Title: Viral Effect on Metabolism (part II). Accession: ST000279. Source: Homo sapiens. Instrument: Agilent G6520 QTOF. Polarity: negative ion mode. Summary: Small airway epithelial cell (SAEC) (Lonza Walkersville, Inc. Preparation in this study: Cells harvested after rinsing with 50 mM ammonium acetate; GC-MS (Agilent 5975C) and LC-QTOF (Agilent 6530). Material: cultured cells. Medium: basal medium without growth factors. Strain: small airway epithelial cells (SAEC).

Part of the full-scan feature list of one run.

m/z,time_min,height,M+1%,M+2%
514.294,1.80,1.8e3,-,-
574.310,1.80,1.7e3,-,-
500.263,1.80,1.7e3,-,-
501.282,1.80,1.7e3,-,-
261.127,1.80,1.6e3,-,-
497.279,1.80,1.6e3,-,-
450.313,1.80,1.6e3,-,-
556.321,1.80,1.6e3,-,-
61.989,1.80,1.6e3,-,-
495.283,1.80,1.4e3,-,-
228.174,1.80,1.4e3,-,-
691.358,1.80,1.4e3,-,-
548.290,1.80,1.3e3,-,-
557.317,1.80,1.3e3,-,-
269.044,1.80,1.2e3,-,-
286.048,1.80,1.1e3,-,-
470.256,1.81,3.9e3,-,-
591.336,1.81,3.6e3,-,-
473.282,1.81,3.6e3,-,-
609.354,1.81,3.3e3,48,-
174.059,1.81,3.1e3,-,-
513.297,1.81,3.0e3,-,-
204.913,1.81,2.9e3,-,-
635.360,1.81,2.8e3,-,-
515.289,1.81,2.8e3,-,-
517.286,1.81,2.7e3,-,-
463.285,1.81,2.7e3,-,-
503.278,1.81,2.4e3,52,79
471.266,1.81,2.2e3,-,-
304.170,1.81,2.2e3,-,-
531.287,1.81,2.2e3,-,-
501.271,1.81,1.9e3,-,-
494.299,1.81,1.8e3,-,-
430.245,1.81,1.7e3,-,-
365.109,1.81,1.7e3,-,-
499.278,1.81,1.6e3,-,-
537.332,1.81,1.4e3,-,-
134.973,1.81,1.3e3,-,-
188.939,1.83,3.3e3,-,-
138.942,1.83,2.8e3,-,-
257.045,1.83,2.1e3,-,-
176.983,1.83,1.9e3,-,-
485.271,1.83,1.1e3,-,-
758.570,1.85,2.6e3,-,-
599.376,1.85,2.6e3,-,-
544.448,1.85,1.4e3,-,-
830.599,1.85,1.3e3,-,-
1062.018,1.85,1.1e3,-,-
807.591,1.86,2.8e3,-,-
171.006,1.86,2.1e3,-,-
738.510,1.86,1.9e3,-,-
667.427,1.86,1.3e3,-,-
739.503,1.86,1.3e3,-,-
753.529,1.86,1.1e3,-,-
463.296,1.88,2.5e3,-,-
768.523,1.88,1.5e3,-,-
556.329,1.88,1.4e3,-,-
318.096,1.90,2.1e3,-,-
450.327,1.90,1.7e3,-,-
697.298,1.90,1.2e3,-,-
645.447,1.90,1.1e3,-,-
390.253,1.91,3.9e3,-,-
802.586,1.91,3.3e3,-,-
435.285,1.91,3.1e3,-,-
583.352,1.91,2.0e3,-,-
460.309,1.91,1.7e3,-,-
610.349,1.91,1.5e3,-,-
842.589,1.93,3.1e3,56,-
759.567,1.93,2.4e3,-,-
510.486,1.93,2.2e3,37,-
535.492,1.93,1.7e3,-,-
242.078,1.93,1.7e3,-,-
848.600,1.95,3.0e3,39,-
508.472,1.95,2.9e3,44,-
408.278,1.95,2.6e3,-,-
814.558,1.95,2.4e3,50,-
750.554,1.95,2.4e3,46,-
445.291,1.95,2.3e3,-,-
476.338,1.95,2.3e3,-,-
415.313,1.95,1.9e3,-,-
347.212,1.95,1.5e3,-,-
592.339,1.95,1.4e3,-,-
91.025,1.95,1.4e3,-,-
871.673,1.95,1.3e3,-,-
828.592,1.95,1.2e3,63,-
870.618,1.95,1.1e3,-,-
436.283,1.95,1.1e3,-,-
401.055,1.96,3.4e3,-,-
708.646,1.96,3.3e3,-,-
779.572,1.96,3.2e3,-,-
679.554,1.96,3.2e3,-,-
780.573,1.96,2.6e3,-,-
625.503,1.96,2.5e3,45,-
616.469,1.96,2.4e3,-,-
684.597,1.96,2.2e3,-,-
832.603,1.96,1.9e3,-,-
733.544,1.96,1.6e3,-,-
681.572,1.96,1.5e3,-,-
402.325,1.96,1.5e3,-,-
364.236,1.96,1.4e3,-,-
